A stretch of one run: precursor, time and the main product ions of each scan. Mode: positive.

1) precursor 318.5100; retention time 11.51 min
[96.124, 362]  [97.104, 167]  [150.086, 458]  [157.156, 882]  [175.214, 616]  [221.216, 214]  [276.320, 249]  [278.308, 370]  [300.102, 412]  [301.257, 999]

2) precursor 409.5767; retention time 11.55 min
[109.074, 999]  [297.171, 105]  [321.247, 99]  [349.312, 525]  [350.278, 84]  [351.257, 200]  [373.312, 108]  [391.294, 886]  [392.327, 241]  [393.265, 76]

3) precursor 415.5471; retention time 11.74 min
[115.059, 999]  [116.053, 13]  [172.089, 13]

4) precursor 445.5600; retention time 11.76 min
[104.048, 99]  [105.073, 47]  [128.066, 107]  [146.096, 52]  [147.060, 999]  [148.039, 11]

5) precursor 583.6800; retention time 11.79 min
[219.203, 575]  [453.437, 232]  [485.254, 191]  [498.331, 228]  [523.294, 499]  [524.436, 277]  [525.520, 999]  [547.235, 413]  [565.391, 700]  [566.351, 401]

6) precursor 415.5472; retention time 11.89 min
[115.016, 999]  [116.001, 16]

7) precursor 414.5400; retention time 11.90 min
[114.992, 999]  [301.216, 19]  [302.127, 15]

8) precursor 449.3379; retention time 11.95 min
[141.172, 100]  [290.354, 102]  [361.205, 103]  [389.161, 234]  [391.248, 101]  [393.224, 102]  [421.504, 120]  [431.348, 690]  [432.230, 115]  [449.342, 999]

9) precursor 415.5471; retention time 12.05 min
[115.061, 999]  [116.093, 17]  [172.095, 23]

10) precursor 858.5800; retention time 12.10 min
[773.366, 465]  [798.485, 260]  [799.125, 242]  [800.053, 245]  [823.522, 165]  [834.289, 200]  [840.037, 180]  [840.796, 268]  [848.929, 304]  [858.592, 999]

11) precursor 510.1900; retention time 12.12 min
[237.064, 137]  [238.120, 48]  [239.059, 117]  [313.163, 18]  [459.444, 15]  [461.121, 999]  [493.366, 13]

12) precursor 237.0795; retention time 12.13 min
[104.030, 243]  [109.082, 75]  [123.079, 105]  [177.162, 149]  [179.114, 233]  [191.229, 203]  [195.203, 72]  [201.189, 64]  [209.017, 67]  [219.172, 999]

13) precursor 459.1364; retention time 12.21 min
[149.045, 37]  [163.061, 181]  [221.085, 102]  [237.080, 999]  [281.052, 50]  [285.010, 37]  [346.166, 96]  [355.070, 89]  [402.228, 179]  [403.233, 65]

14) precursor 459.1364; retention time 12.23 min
[163.076, 40]  [237.064, 999]  [399.127, 30]  [401.219, 59]  [402.242, 212]  [403.234, 103]  [430.664, 198]  [431.731, 42]  [441.349, 94]  [442.271, 61]

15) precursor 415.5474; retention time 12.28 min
[115.067, 999]  [116.090, 35]  [119.068, 12]  [172.176, 97]  [302.362, 12]  [327.176, 10]  [355.089, 13]  [357.224, 16]  [397.230, 25]  [398.313, 13]

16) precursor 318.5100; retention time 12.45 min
[97.128, 92]  [99.033, 137]  [109.134, 86]  [157.071, 345]  [169.109, 159]  [243.212, 150]  [258.973, 96]  [283.095, 91]  [300.250, 243]  [301.130, 999]

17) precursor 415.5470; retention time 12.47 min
[115.060, 999]  [116.025, 46]  [172.086, 201]  [302.038, 13]  [327.154, 21]  [355.220, 23]  [357.183, 32]  [383.139, 14]  [397.241, 71]  [398.226, 30]

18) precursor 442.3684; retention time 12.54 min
[313.126, 206]  [357.046, 615]  [368.400, 185]  [369.353, 242]  [382.134, 255]  [383.146, 283]  [385.238, 169]  [406.292, 158]  [424.343, 999]  [425.237, 462]

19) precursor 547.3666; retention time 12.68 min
[210.219, 153]  [459.226, 93]  [461.756, 110]  [462.839, 94]  [487.138, 286]  [489.287, 139]  [512.303, 113]  [515.405, 110]  [529.282, 694]  [530.348, 999]

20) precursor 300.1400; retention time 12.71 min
[225.191, 45]  [237.136, 41]  [243.988, 35]  [254.247, 97]  [255.299, 34]  [258.089, 46]  [264.089, 48]  [265.127, 48]  [282.223, 382]  [283.214, 999]

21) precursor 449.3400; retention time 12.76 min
[147.099, 999]  [164.133, 430]  [167.924, 487]  [372.349, 470]  [397.810, 393]  [431.375, 437]

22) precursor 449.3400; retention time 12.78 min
[141.117, 219]  [142.180, 197]  [290.255, 308]  [361.163, 242]  [389.251, 504]  [391.354, 188]  [405.231, 197]  [417.424, 213]  [431.324, 999]  [432.286, 243]

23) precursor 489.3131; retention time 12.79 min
[204.981, 47]  [265.060, 27]  [269.135, 27]  [317.106, 66]  [321.126, 214]  [335.117, 47]  [371.163, 38]  [377.188, 999]  [400.984, 34]  [433.251, 208]

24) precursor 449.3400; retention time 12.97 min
[290.152, 141]  [291.217, 209]  [309.257, 142]  [364.901, 140]  [389.160, 350]  [391.337, 253]  [403.377, 153]  [413.312, 153]  [431.264, 999]  [432.235, 145]

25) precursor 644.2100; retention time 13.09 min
[357.093, 134]  [371.033, 175]  [372.067, 105]  [372.991, 223]  [447.079, 183]  [594.406, 117]  [595.095, 999]  [609.166, 226]  [626.538, 109]  [627.435, 443]

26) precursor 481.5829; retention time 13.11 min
[120.028, 41]  [121.018, 267]  [181.100, 999]  [182.083, 29]  [423.232, 22]  [448.700, 140]  [449.507, 994]  [450.246, 16]  [463.477, 56]  [464.469, 23]

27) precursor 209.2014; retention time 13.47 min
[109.080, 45]  [139.116, 258]  [149.029, 573]  [151.119, 98]  [153.114, 58]  [167.137, 441]  [173.198, 38]  [181.177, 44]  [182.222, 373]  [191.129, 999]

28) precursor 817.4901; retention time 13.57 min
[203.151, 15]  [264.975, 27]  [282.995, 999]  [535.486, 307]  [547.245, 23]  [557.483, 275]  [575.579, 54]  [609.410, 13]  [799.517, 34]  [800.756, 16]

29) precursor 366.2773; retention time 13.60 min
[89.062, 46]  [121.013, 999]  [229.225, 151]  [306.259, 43]  [307.181, 43]  [308.955, 54]  [323.109, 42]  [330.237, 29]  [348.295, 258]  [349.209, 67]

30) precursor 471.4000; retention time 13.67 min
[116.053, 15]  [172.116, 56]  [192.090, 14]  [193.098, 195]  [205.098, 664]  [268.026, 17]  [270.243, 15]  [271.247, 18]  [456.372, 83]  [471.395, 999]

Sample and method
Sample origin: Homo sapiens
MS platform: LTQ Velos ETD
Study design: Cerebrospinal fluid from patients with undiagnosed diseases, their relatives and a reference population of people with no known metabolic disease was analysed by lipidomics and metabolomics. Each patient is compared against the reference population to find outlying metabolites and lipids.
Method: LC-MS/MS lipidomics, positive mode
Material: cerebrospinal fluid
Clinical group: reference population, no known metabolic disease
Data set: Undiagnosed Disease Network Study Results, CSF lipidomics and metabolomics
